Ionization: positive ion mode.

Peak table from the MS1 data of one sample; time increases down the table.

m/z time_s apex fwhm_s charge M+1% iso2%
349.300 732 1.9e1 11 - - -
101.510 732 6.1e0 7 - - -
171.991 734 4.9e0 6 - - -
158.970 735 2.9e1 5 - - -
140.997 735 2.0e1 5 - - -
128.956 735 1.8e1 10 - - -
102.131 735 7.0e0 6 - - -
108.969 735 5.1e0 5 - - -
110.525 735 5.1e0 4 - - -
497.346 736 2.7e1 4 - - -
243.891 736 1.6e1 7 - - -
169.988 736 6.4e0 10 - - -
468.397 736 4.1e0 6 - - -
167.989 736 4.6e0 4 - - -
125.973 737 1.3e1 4 - - -
156.992 737 1.1e1 3 - - -
416.310 737 5.1e0 6 - - -
261.231 737 5.1e0 6 - - -
110.019 737 2.7e1 6 - - -
143.967 738 2.9e1 6 - - -
100.013 738 1.5e1 10 - - -
124.964 738 8.3e0 10 - - -
145.962 738 1.3e1 4 - - -
117.963 738 1.1e1 6 - - -
165.989 739 1.8e1 13 - - -
241.888 739 2.2e1 4 - - -
394.342 739 8.3e0 3 - - -
149.951 739 7.1e0 3 - - -
380.339 740 1.3e1 4 - - -
182.978 740 2.9e1 4 - - -
102.129 740 6.1e0 3 - - -
498.387 741 5.7e0 2 - - -
154.964 741 1.2e1 5 - - -
459.319 741 6.1e0 4 - - -
454.381 741 6.1e0 3 - - -
113.968 742 3.5e1 43 - - -
144.985 742 1.0e1 3 - - -
112.955 742 5.1e0 5 - - -
100.017 743 1.2e1 5 - - -
335.260 743 1.1e1 3 - - -
522.368 743 3.3e1 4 - - -
112.521 743 2.8e1 14 - - -
115.968 743 2.6e1 21 - - -
156.994 743 1.4e1 5 - - -
101.070 743 1.4e1 5 - - -
102.512 743 5.7e0 3 - - -
117.963 744 1.1e1 4 - - -
110.518 744 4.1e0 5 - - -
223.992 745 1.8e1 4 - - -
149.988 745 5.1e0 9 - - -
184.989 745 3.6e1 15 - - -
143.966 746 3.7e1 10 - - -
140.998 746 2.1e1 4 - - -
114.020 746 6.1e0 6 - - -
111.524 746 3.7e1 10 - - -
102.135 746 4.8e0 6 - - -
182.969 747 2.9e1 6 - - -
143.000 747 1.1e1 4 - - -
137.965 747 1.0e1 6 - - -
130.012 747 5.1e0 4 - - -
128.958 748 1.8e1 5 - - -
185.987 748 1.0e1 5 - - -
113.020 748 1.8e1 5 - - -
102.097 748 9.1e0 9 - - -
113.017 749 2.3e1 29 - - -
145.957 749 2.1e1 6 - - -
163.989 749 7.1e0 4 - - -
169.983 749 5.1e0 5 - - -
178.999 750 1.0e1 5 - - -
111.980 750 8.2e0 3 - - -
371.277 750 4.1e0 3 - - -
158.964 750 3.5e1 8 - - -
151.991 750 8.5e0 3 - - -
262.890 750 5.1e0 6 - - -
102.127 750 4.5e0 4 - - -
101.510 751 1.0e1 10 - - -
279.170 751 8.1e0 3 - - -
166.988 751 4.3e0 2 - - -
102.506 752 6.1e0 5 - - -
101.075 752 1.3e1 5 - - -
336.289 752 5.1e0 4 - - -
241.891 753 2.1e1 3 - - -
142.989 753 1.4e1 7 - - -
117.968 753 1.3e1 7 - - -
513.419 753 8.1e0 4 - - -
256.914 753 7.4e0 5 - - -
102.093 753 1.1e1 5 - - -
215.896 754 8.1e0 4 - - -
101.011 754 7.1e0 8 - - -
126.964 754 6.1e0 4 - - -
301.147 754 1.1e1 3 - - -
178.992 754 8.1e0 5 - - -
108.028 754 4.1e0 5 - - -
143.966 755 3.5e1 9 - - -
130.971 755 1.1e1 5 - - -
522.356 755 2.5e1 9 - - -
229.153 755 4.1e0 3 - - -
186.975 756 2.7e1 4 - - -
254.915 757 4.6e0 5 - - -
159.980 758 7.5e0 4 - - -
